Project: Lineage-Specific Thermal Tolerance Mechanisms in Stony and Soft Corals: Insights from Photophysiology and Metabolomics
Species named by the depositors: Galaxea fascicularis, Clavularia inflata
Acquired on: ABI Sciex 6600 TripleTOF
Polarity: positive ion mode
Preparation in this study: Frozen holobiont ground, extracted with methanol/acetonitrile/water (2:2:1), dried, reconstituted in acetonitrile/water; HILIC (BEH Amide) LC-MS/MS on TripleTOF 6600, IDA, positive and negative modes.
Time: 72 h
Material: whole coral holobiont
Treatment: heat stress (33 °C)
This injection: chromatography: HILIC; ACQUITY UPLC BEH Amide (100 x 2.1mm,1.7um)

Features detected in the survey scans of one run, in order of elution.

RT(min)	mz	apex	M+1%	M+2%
1.02	648.481	9.2e5	-	-
1.02	576.412	8.8e5	-	-
1.02	240.124	8.1e5	-	-
1.03	569.384	2.8e6	29	-
1.03	598.395	1.6e6	-	-
1.03	304.235	9.1e5	-	-
1.04	275.237	1.4e6	-	-
1.04	381.130	1.4e6	-	-
1.04	79.021	1.2e6	-	-
1.04	341.233	1.1e6	-	-
1.04	445.335	1.1e6	-	-
1.05	547.404	3.2e6	24	-
1.05	293.247	1.4e6	-	-
1.05	181.053	9.9e5	-	-
1.05	215.104	9.8e5	-	-
1.05	113.082	9.1e5	-	-
1.05	227.129	8.5e5	-	-
1.06	568.383	3.7e6	-	-
1.06	274.254	8.1e5	-	-
1.07	73.076	3.5e6	-	-
1.07	586.556	2.2e6	48	-
1.07	388.241	1.7e6	-	-
1.07	573.508	1.1e6	-	-
1.07	360.375	1.0e6	-	-
1.07	449.199	8.9e5	-	-
1.07	167.082	8.7e5	-	-
1.08	356.352	1.0e7	24	-
1.08	137.071	9.0e6	-	-
1.08	122.071	8.5e6	-	-
1.08	138.103	3.5e6	-	-
1.08	99.067	3.0e6	-	-
1.08	134.081	2.0e6	-	-
1.08	126.066	1.9e6	-	-
1.08	174.077	1.7e6	-	-
1.08	186.103	1.5e6	-	-
1.08	158.071	1.2e6	-	-
1.08	320.256	1.0e6	-	-
1.08	136.062	1.0e6	-	-
1.08	231.138	8.5e5	-	-
1.08	448.269	8.1e5	-	-
1.10	317.211	1.2e7	21	-
1.10	333.206	6.4e6	23	-
1.10	373.199	2.6e6	-	-
1.10	735.561	1.3e6	-	-
1.10	784.631	1.3e6	-	-
1.10	806.614	1.2e6	-	-
1.10	269.069	9.4e5	-	-
1.11	766.619	1.1e7	53	14
1.11	351.217	9.6e6	21	-
1.11	451.234	6.8e6	25	-
1.11	433.223	2.1e6	-	-
1.11	467.210	1.9e6	-	-
1.11	255.053	1.6e6	-	-
1.11	780.635	1.4e6	-	-
1.11	368.243	9.4e5	-	-
1.11	774.549	9.4e5	-	-
1.11	354.337	8.0e5	-	-
1.11	325.237	8.0e5	-	-
1.12	187.108	6.4e6	-	-
1.12	305.211	4.3e6	-	-
1.12	253.145	4.0e6	-	-
1.12	604.567	3.9e6	42	-
1.12	752.604	2.8e6	53	-
1.12	402.394	1.9e6	-	-
1.12	558.489	1.4e6	-	-
1.12	400.379	1.3e6	-	-
1.12	738.589	1.1e6	-	-
1.12	455.316	1.0e6	-	-
1.12	219.138	9.0e5	-	-
1.12	193.108	8.8e5	-	-
1.12	376.248	8.2e5	-	-
1.13	369.148	6.7e6	19	-
1.13	180.069	2.8e6	-	-
1.13	359.220	2.4e6	-	-
1.13	241.119	1.4e6	-	-
1.13	884.556	1.4e6	-	-
1.13	391.130	1.1e6	-	-
1.13	465.347	1.0e6	-	-
1.13	454.353	1.0e6	-	-
1.13	332.222	8.6e5	-	-
1.13	215.143	8.0e5	-	-
1.14	123.055	3.1e6	-	-
1.14	435.324	2.2e6	-	-
1.14	170.092	1.9e6	-	-
1.14	320.230	9.8e5	-	-
1.14	176.082	9.6e5	-	-
1.14	781.638	8.8e5	-	-
1.14	452.350	8.6e5	-	-
1.14	238.109	8.4e5	-	-
1.15	450.335	1.8e6	-	-
1.15	225.113	1.1e6	-	-
1.16	155.010	1.1e7	-	-
1.16	378.166	4.8e6	-	-
1.16	421.308	4.3e6	18	-
1.16	438.334	4.2e6	28	-
1.16	415.259	1.9e6	-	-
1.16	601.519	1.7e6	-	-
1.16	254.153	1.4e6	-	-
1.16	127.073	1.3e6	-	-
1.16	799.563	1.1e6	-	-
